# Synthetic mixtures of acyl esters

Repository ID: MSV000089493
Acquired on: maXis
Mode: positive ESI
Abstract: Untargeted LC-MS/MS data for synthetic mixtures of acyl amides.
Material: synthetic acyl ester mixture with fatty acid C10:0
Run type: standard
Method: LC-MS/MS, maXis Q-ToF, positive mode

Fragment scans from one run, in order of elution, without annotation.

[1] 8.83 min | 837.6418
[237.1064, 21]|[665.4924, 154]|[666.5060, 84]|[667.4985, 15]|[837.6428, 1000]

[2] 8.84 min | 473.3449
[417.3034, 30]|[471.3325, 45]|[473.3456, 1000]

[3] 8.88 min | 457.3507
[251.0884, 49]|[261.1300, 45]|[457.3488, 1000]

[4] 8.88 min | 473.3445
[333.1679, 37]|[471.3293, 91]|[473.3461, 1000]

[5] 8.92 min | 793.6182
[197.0820, 11]|[209.0824, 10]|[265.1046, 11]|[435.2495, 9]|[621.4716, 257]|[622.4734, 87]|
[623.4774, 22]|[790.6248, 18]|[793.6165, 1000]

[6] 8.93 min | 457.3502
[183.0625, 52]|[193.0842, 42]|[209.0743, 52]|[223.0941, 37]|[251.1196, 52]|[261.1314, 38]|
[455.2283, 34]|[457.3511, 1000]

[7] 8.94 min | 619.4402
[196.1087, 24]|[235.0929, 24]|[393.9702, 28]|[540.0057, 73]|[558.0157, 71]|[616.4305, 24]|
[617.4356, 35]|[617.4861, 37]|[619.4382, 1000]

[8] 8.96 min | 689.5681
[179.0677, 20]|[181.0850, 49]|[255.1236, 52]|[379.2811, 27]|[393.2950, 59]|[394.3000, 22]|
[435.3437, 315]|[436.3478, 115]|[515.4059, 183]|[516.4121, 68]|[517.4141, 27]|[619.5235, 22]|
[686.4390, 58]|[687.3691, 30]|[687.4265, 42]|[687.5540, 678]|[689.5687, 1000]

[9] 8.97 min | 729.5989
[195.1008, 20]|[197.0767, 18]|[255.1235, 21]|[325.1647, 17]|[353.1974, 19]|[409.2116, 22]|
[449.3592, 286]|[450.3637, 91]|[557.4559, 36]|[685.4338, 34]|[686.4308, 23]|[727.6111, 29]|
[727.6495, 33]|[729.5995, 1000]

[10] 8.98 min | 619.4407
[181.0850, 50]|[193.0866, 26]|[255.1149, 26]|[293.1270, 23]|[331.9514, 25]|[337.1628, 35]|
[540.0035, 77]|[558.0154, 52]|[573.4206, 22]|[617.3519, 30]|[617.4348, 52]|[619.4396, 1000]

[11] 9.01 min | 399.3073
[197.0722, 39]|[223.0919, 35]|[255.0750, 35]|[399.3075, 1000]

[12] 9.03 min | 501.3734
[181.0820, 30]|[197.0764, 31]|[237.1125, 31]|[499.3030, 39]|[501.3756, 1000]

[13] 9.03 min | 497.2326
[164.0783, 296]|[165.0533, 253]|[179.0690, 570]|[181.0842, 482]|[195.0969, 237]|[209.0802, 219]|
[211.0907, 268]|[221.1130, 232]|[223.0898, 234]|[237.1085, 260]|[249.1095, 253]|[253.1052, 286]|
[263.1287, 286]|[295.1609, 250]|[365.1585, 198]|[494.5232, 204]|[494.5642, 1000]|[495.2551, 384]|
[495.5763, 211]

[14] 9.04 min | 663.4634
[193.0846, 65]|[197.0779, 41]|[255.1209, 48]|[329.1552, 57]|[353.1971, 45]|[439.1906, 39]|
[660.5518, 58]|[661.3973, 57]|[661.4448, 72]|[661.5406, 104]|[663.4640, 1000]

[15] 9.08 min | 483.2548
[181.0829, 1000]|[193.0817, 295]|[207.1023, 299]|[209.0799, 519]|[212.1074, 291]|[223.0984, 377]|
[233.1149, 284]|[237.1117, 369]|[253.0990, 299]|[275.1302, 373]|[293.1730, 284]|[295.1484, 407]|
[481.2791, 616]|[483.2598, 317]

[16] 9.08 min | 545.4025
[224.1044, 34]|[458.3635, 38]|[487.4021, 35]|[543.4061, 54]|[545.4008, 1000]

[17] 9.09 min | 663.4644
[295.1572, 44]|[309.1649, 43]|[660.5765, 45]|[661.4702, 51]|[661.5311, 126]|[663.4661, 1000]

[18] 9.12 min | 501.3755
[183.0585, 37]|[195.1030, 29]|[197.0769, 29]|[235.1294, 39]|[255.1194, 43]|[369.1838, 35]|
[499.2607, 29]|[499.3646, 53]|[501.3766, 1000]

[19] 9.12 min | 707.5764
[193.0802, 47]|[251.1132, 52]|[255.1202, 48]|[282.2759, 54]|[329.1634, 40]|[385.1773, 42]|
[535.4365, 469]|[536.4404, 205]|[705.3949, 45]|[705.4817, 45]|[705.5576, 102]|[707.5815, 1000]

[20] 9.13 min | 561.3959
[197.0795, 37]|[209.0812, 29]|[237.1149, 35]|[295.1450, 36]|[559.3373, 94]|[559.3794, 136]|
[561.3958, 1000]

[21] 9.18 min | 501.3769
[181.0900, 30]|[195.0989, 36]|[197.0723, 31]|[235.1290, 29]|[237.1108, 53]|[251.1589, 28]|
[499.3156, 32]|[499.3572, 28]|[501.3768, 1000]

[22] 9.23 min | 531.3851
[181.0846, 33]|[529.3336, 19]|[529.3726, 31]|[529.4160, 22]|[531.3862, 1000]

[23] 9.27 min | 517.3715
[181.0803, 44]|[195.0988, 34]|[209.0804, 33]|[255.1284, 38]|[271.1152, 24]|[461.3386, 32]|
[515.2479, 30]|[515.3566, 69]|[515.4453, 32]|[517.3709, 1000]

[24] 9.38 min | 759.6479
[251.1261, 30]|[253.0997, 28]|[269.1399, 25]|[353.1579, 43]|[435.3417, 172]|[436.3453, 74]|
[447.3401, 28]|[601.5128, 36]|[602.5222, 37]|[757.3675, 28]|[759.6487, 1000]

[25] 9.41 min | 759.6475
[209.0841, 35]|[277.2146, 23]|[435.3469, 149]|[436.3443, 65]|[437.3401, 22]|[601.5117, 39]|
[756.6770, 24]|[757.4417, 30]|[757.6380, 24]|[757.6885, 25]|[759.6464, 1000]

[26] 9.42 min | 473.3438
[209.0794, 54]|[255.1235, 35]|[417.2596, 33]|[471.2388, 37]|[471.2920, 53]|[471.3272, 53]|
[473.3462, 1000]

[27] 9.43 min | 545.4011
[181.0842, 43]|[543.3884, 73]|[543.4266, 54]|[543.4837, 33]|[545.4017, 1000]

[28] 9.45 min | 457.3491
[179.1045, 44]|[181.0882, 53]|[197.0760, 66]|[207.0982, 41]|[457.3492, 1000]

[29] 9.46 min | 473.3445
[181.0846, 29]|[471.3229, 70]|[471.3653, 44]|[473.3451, 1000]

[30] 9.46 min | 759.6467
[193.0837, 49]|[295.1529, 37]|[435.3445, 191]|[601.5084, 37]|[759.6467, 1000]

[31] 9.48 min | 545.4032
[179.0716, 63]|[197.0814, 46]|[279.1185, 37]|[295.1487, 39]|[543.4467, 53]|[545.4042, 1000]

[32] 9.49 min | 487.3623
[305.1513, 18]|[485.2446, 19]|[485.3129, 17]|[485.3480, 30]|[487.3612, 1000]

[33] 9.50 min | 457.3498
[181.0855, 71]|[197.0776, 74]|[209.0800, 82]|[253.1028, 43]|[269.1357, 39]|[329.1577, 49]|
[457.3502, 1000]

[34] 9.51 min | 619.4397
[219.1399, 29]|[477.9865, 47]|[540.0051, 96]|[619.4370, 1000]

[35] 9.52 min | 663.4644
[323.1484, 53]|[329.1625, 80]|[660.5451, 60]|[661.4557, 48]|[661.5369, 55]|[663.4618, 1000]

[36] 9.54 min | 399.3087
[209.0761, 94]|[399.3071, 1000]

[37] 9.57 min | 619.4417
[255.1163, 23]|[329.1552, 32]|[540.0141, 83]|[617.4183, 30]|[617.4666, 34]|[619.4388, 1000]

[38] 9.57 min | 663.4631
[191.1045, 49]|[307.1516, 44]|[323.1504, 57]|[363.1770, 51]|[660.5044, 57]|[661.4739, 142]|
[661.5397, 810]|[663.4634, 1000]

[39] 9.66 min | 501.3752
[181.0807, 43]|[209.0809, 39]|[255.1222, 35]|[501.3757, 1000]

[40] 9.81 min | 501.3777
[179.0718, 49]|[181.0787, 44]|[191.0725, 38]|[193.0859, 42]|[235.1357, 63]|[237.1097, 37]|
[253.1408, 44]|[501.3769, 1000]
